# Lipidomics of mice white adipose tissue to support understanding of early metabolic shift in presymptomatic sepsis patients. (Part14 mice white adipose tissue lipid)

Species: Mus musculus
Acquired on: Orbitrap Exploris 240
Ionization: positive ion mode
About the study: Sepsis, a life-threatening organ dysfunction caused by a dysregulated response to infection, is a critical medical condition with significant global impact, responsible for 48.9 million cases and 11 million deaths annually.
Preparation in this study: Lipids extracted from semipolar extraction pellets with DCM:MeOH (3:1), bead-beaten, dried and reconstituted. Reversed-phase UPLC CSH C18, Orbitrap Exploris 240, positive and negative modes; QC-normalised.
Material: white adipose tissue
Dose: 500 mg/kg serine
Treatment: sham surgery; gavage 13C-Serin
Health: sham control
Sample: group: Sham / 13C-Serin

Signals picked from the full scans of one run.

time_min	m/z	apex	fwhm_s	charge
13.19	571.513	7.0e5	8	-
13.19	790.831	6.8e5	3	-
13.20	657.482	3.6e6	3	1
13.20	1040.300	3.6e6	4	1
13.20	969.210	1.4e6	3	1
13.20	821.603	9.1e5	6	-
13.20	830.608	8.8e5	10	-
13.20	503.446	8.0e5	5	-
13.20	871.629	7.6e5	6	-
13.20	707.523	7.5e5	13	-
13.21	687.593	3.4e6	4	1
13.21	554.515	3.1e6	5	1
13.21	702.568	2.7e6	6	-
13.21	765.680	1.9e6	5	-
13.21	651.497	1.4e6	5	1
13.21	968.210	1.3e6	4	-
13.21	967.210	1.3e6	3	-
13.21	844.606	1.2e6	6	-
13.21	750.557	7.9e5	6	-
13.21	487.414	7.5e5	3	-
13.21	515.446	7.1e5	11	-
13.21	1014.260	7.1e5	5	-
13.22	727.585	5.1e6	4	-
13.22	537.488	3.7e6	5	1
13.22	778.692	2.4e6	5	1
13.22	610.577	2.1e6	5	1
13.22	713.569	2.0e6	5	-
13.22	556.494	1.5e6	5	-
13.22	743.554	1.3e6	7	-
13.22	771.610	1.2e6	3	-
13.22	1058.257	1.2e6	4	1
13.22	465.431	1.0e6	3	-
13.22	766.654	9.9e5	12	-
13.22	559.470	8.9e5	4	-
13.22	845.490	8.5e5	4	-
13.23	772.583	2.8e6	9	1
13.23	624.237	1.7e6	4	1
13.23	561.449	1.3e6	4	-
13.23	832.610	8.9e5	16	-
13.23	604.530	8.5e5	6	-
13.23	852.648	7.5e5	3	-
13.23	739.574	7.0e5	3	-
13.24	680.582	1.8e6	6	1
13.24	635.503	1.0e6	3	-
13.24	673.480	9.4e5	4	-
13.24	1337.867	8.8e5	3	1
13.24	435.420	6.9e5	3	-
13.25	663.496	5.4e6	4	1
13.25	714.568	4.2e6	4	1
13.25	626.534	2.4e6	3	1
13.25	780.590	1.5e6	6	-
13.25	714.604	1.4e6	4	-
13.25	658.513	1.2e6	3	-
13.25	774.447	1.1e6	7	-
13.25	313.274	1.1e6	4	-
13.25	766.571	9.6e5	10	-
13.25	719.522	7.6e5	4	-
13.25	489.430	7.6e5	5	-
13.26	674.572	5.5e6	3	1
13.26	491.446	3.7e6	4	1
13.26	495.477	3.0e6	4	-
13.26	682.597	1.8e6	5	1
13.26	467.446	1.8e6	3	-
13.26	648.593	1.2e6	3	-
13.26	805.592	9.0e5	7	-
13.26	753.557	8.2e5	12	-
13.26	689.593	7.4e5	5	-
13.26	814.480	7.3e5	10	-
13.26	589.519	7.2e5	3	-
13.26	783.202	6.7e5	5	-
13.28	212.237	3.3e6	4	-
13.28	746.607	2.9e6	5	1
13.28	796.584	2.4e6	5	1
13.28	615.498	1.8e6	4	1
13.28	822.601	1.7e6	5	1
13.28	803.590	1.1e6	9	-
13.28	816.100	1.0e6	7	-
13.28	785.583	9.3e5	10	-
13.28	801.590	8.8e5	11	-
13.28	817.852	8.2e5	5	-
13.28	836.241	7.1e5	5	-
13.29	773.655	4.9e6	5	1
13.29	776.617	4.1e6	5	1
13.29	813.685	3.5e6	5	1
13.29	808.666	2.4e6	5	1
13.29	708.557	1.9e6	5	1
13.29	810.599	1.4e6	5	-
13.29	582.582	1.0e6	3	-
13.29	1215.971	7.0e5	3	-
13.29	705.604	6.9e5	7	-
13.30	385.274	6.4e6	4	1
13.30	762.661	3.6e6	5	1
13.30	647.501	2.9e6	3	1
13.30	711.554	2.0e6	4	1
13.30	625.519	2.0e6	4	-
13.30	240.269	1.3e6	5	-
13.30	509.493	1.0e6	5	-
13.30	819.603	1.0e6	5	-
13.30	772.791	1.0e6	5	-
13.30	796.087	9.3e5	9	-
